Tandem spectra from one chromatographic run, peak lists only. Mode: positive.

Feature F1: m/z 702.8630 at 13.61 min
- S, above 30% of base peak: 90.9771	158.9641	226.9514
- W, below 5%: 303.3163	362.9269

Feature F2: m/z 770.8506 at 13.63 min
- S, above 30% of base peak: 90.9771	158.9641	226.9513
- M, 5-30%: 303.3371	362.9247
- W, below 5%: 68.9202	76.0717	245.0154	294.9390	491.9832	697.3704

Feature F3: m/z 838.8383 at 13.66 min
- S, above 30% of base peak: 90.9771	158.9642	226.9515
- M, 5-30%: 226.9270	362.9270
- W, below 5%: 60.0827	209.0693	234.9943	294.9371	361.9734	567.9545	744.8831

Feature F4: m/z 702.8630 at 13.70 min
- S, above 30% of base peak: 90.9771	158.9639	226.9511
- M, 5-30%: 362.9257
- W, below 5%: 223.7658	226.9768

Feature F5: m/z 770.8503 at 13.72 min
- S, above 30% of base peak: 90.9771	158.9640	226.9514
- M, 5-30%: 303.3466	362.9246
- W, below 5%: 79.9721	299.8808

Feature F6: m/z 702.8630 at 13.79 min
- S, above 30% of base peak: 90.9771	158.9641	226.9513
- M, 5-30%: 362.9253
- W, below 5%: 89.9189	124.8672	130.0804	293.7485	303.3272	386.2164

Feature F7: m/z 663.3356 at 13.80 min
- S, above 30% of base peak: 663.3358
- M, 5-30%: 217.0969	303.3247	543.3860
- W, below 5%: 515.8306

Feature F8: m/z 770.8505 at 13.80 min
- S, above 30% of base peak: 90.9771	158.9641	226.9515
- M, 5-30%: 303.3473	362.9256
- W, below 5%: 298.7497	386.0545	397.1758

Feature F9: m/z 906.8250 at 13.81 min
- S, above 30% of base peak: 90.9772	158.9641	226.9514
- M, 5-30%: 226.9271	303.3308	362.9249	430.9134

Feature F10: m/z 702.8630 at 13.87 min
- S, above 30% of base peak: 90.9771	158.9639	226.9512
- M, 5-30%: 362.9248
- W, below 5%: 118.9467	294.9391	509.3053	538.7491

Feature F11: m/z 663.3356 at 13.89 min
- S, above 30% of base peak: 543.3859	663.3347
- M, 5-30%: 186.1802	223.7497	621.9916

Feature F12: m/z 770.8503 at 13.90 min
- S, above 30% of base peak: 90.9771	158.9642	226.9512
- M, 5-30%: 303.3399	362.9249
- W, below 5%: 79.8828	156.0239	211.1322	335.7246	389.3315

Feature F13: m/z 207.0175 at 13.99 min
- S, above 30% of base peak: 115.9643	133.9747
- M, 5-30%: 116.9723	156.9906	184.0015
- W, below 5%: 74.9385	84.9462	102.9566	142.9751	165.1134	165.9909	207.0181

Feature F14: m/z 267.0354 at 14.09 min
- S, above 30% of base peak: 73.0474	91.0579	229.0012
- M, 5-30%: 249.0526	252.9841	265.0188	267.0322

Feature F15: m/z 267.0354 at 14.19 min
- S, above 30% of base peak: 73.0474	91.0579	229.0012
- M, 5-30%: 211.0277	227.0221	247.0117	251.0034	252.9829	265.0196	267.0338
- W, below 5%: 61.0109	92.0517	179.0937	225.0430	249.0532

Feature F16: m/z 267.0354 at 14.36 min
- S, above 30% of base peak: 73.0474	91.0578	229.0014
- M, 5-30%: 225.0411	227.0226	247.0113	249.0520	251.0042	252.9830	265.0201	267.0335
- W, below 5%: 51.0176	52.0541	61.0112	211.0269	247.9792	248.9909

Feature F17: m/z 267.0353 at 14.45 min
- S, above 30% of base peak: 73.0474	91.0579	229.0018
- M, 5-30%: 211.0271	225.0422	227.0222	249.0521	251.0041	252.9840	265.0187	267.0352
- W, below 5%: 75.0273	121.9374	166.8560	187.9953	247.0118

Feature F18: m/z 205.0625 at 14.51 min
- S, above 30% of base peak: 55.0185	187.0518	205.0623
- M, 5-30%: 111.0209	149.0354	159.0567
- W, below 5%: 69.0677	70.0658	82.0656	95.0605	96.0803	97.0754	105.0098	109.0759	110.0714	115.0315	121.0412	122.0709	133.0415	136.0865	147.0912	162.1024	163.0974	163.8673	167.0552	188.1187

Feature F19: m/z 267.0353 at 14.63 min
- S, above 30% of base peak: 73.0474	91.0578	229.0019
- M, 5-30%: 211.0274	220.9978	227.0224	247.0128	249.0516	251.0045	252.9824	265.0190	267.0346
- W, below 5%: 61.0114	77.0147

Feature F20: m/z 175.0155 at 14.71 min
- S, above 30% of base peak: 55.0186	175.0155
- M, 5-30%: 135.0788	147.0201	148.0864
- W, below 5%: 70.0657	70.0777	72.0810	74.9435	75.8750	83.0493	83.0608	87.0922	89.0713	93.0448	98.0967	107.0607	109.0047	131.9738	134.0708	151.9393	158.1292

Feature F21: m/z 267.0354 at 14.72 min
- S, above 30% of base peak: 73.0474	91.0579	229.0020
- M, 5-30%: 203.8810	211.0275	225.0439	227.0233	247.0122	249.0521	251.0045	252.9825	265.0193	267.0343
- W, below 5%: 77.0427	84.0501	148.9316	180.1054

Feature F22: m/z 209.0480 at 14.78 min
- S, above 30% of base peak: 55.0185	173.0358	191.0466	203.9377	209.0483
- M, 5-30%: 68.0502	116.0432	125.0823	185.9274	203.8800

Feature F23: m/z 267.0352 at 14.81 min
- S, above 30% of base peak: 73.0474	91.0578	229.0015
- M, 5-30%: 220.9843	225.0431	227.0221	247.0108	252.9829	265.0198	267.0349
- W, below 5%: 57.0849	103.0935	211.0266	220.9167	248.9880	249.0522	251.0041

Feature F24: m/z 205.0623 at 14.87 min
- S, above 30% of base peak: 55.0185	187.0519	205.0624
- M, 5-30%: 111.0206	149.0356	159.0571
- W, below 5%: 57.0342	57.0703	105.0102	115.0307	121.0415	133.0414	142.0175	167.0551	177.0675

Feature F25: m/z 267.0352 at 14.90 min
- S, above 30% of base peak: 73.0474	91.0578	229.0014
- M, 5-30%: 211.0268	220.9839	225.0414	227.0214	247.0106	252.9820	265.0191	267.0340
- W, below 5%: 75.0264	84.9546	174.8851	195.7698	240.9473	248.9894	250.9735	251.0046	252.9556

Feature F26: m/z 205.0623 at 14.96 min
- S, above 30% of base peak: 55.0185	187.0518	205.0624
- M, 5-30%: 111.0210	149.0356	159.0570
- W, below 5%: 52.9162	67.0547	105.0104	115.0308	121.0408	133.0414	142.0174	161.0724	167.0554	187.0925

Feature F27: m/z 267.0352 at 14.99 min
- S, above 30% of base peak: 73.0474	91.0579	229.0016
- M, 5-30%: 220.9925	225.0434	227.0213	247.0124	251.0047	252.9835	265.0192	267.0351
- W, below 5%: 52.9208	55.9049	61.0110	75.0267	75.0782	114.0737	117.1580	157.9406	192.9828	211.0280	220.9715	248.9891	249.0527	250.9700

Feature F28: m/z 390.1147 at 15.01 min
- S, above 30% of base peak: 283.0303	285.0463
- M, 5-30%: 122.9516	152.1800	193.1133	267.0010	301.0396	303.3435	305.9550

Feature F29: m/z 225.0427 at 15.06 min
- S, above 30% of base peak: 225.0424
- M, 5-30%: 219.0437
- W, below 5%: 54.0449	119.0546

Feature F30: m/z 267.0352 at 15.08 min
- S, above 30% of base peak: 73.0474	91.0578	229.0012
- M, 5-30%: 211.0264	220.9798	225.0427	227.0215	247.0107	251.0038	252.9829	265.0192	267.0341
- W, below 5%: 61.0109	75.0267	240.9450	248.9893	249.0524	250.9742

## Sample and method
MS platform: Q Exactive HF
Run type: blank
Title: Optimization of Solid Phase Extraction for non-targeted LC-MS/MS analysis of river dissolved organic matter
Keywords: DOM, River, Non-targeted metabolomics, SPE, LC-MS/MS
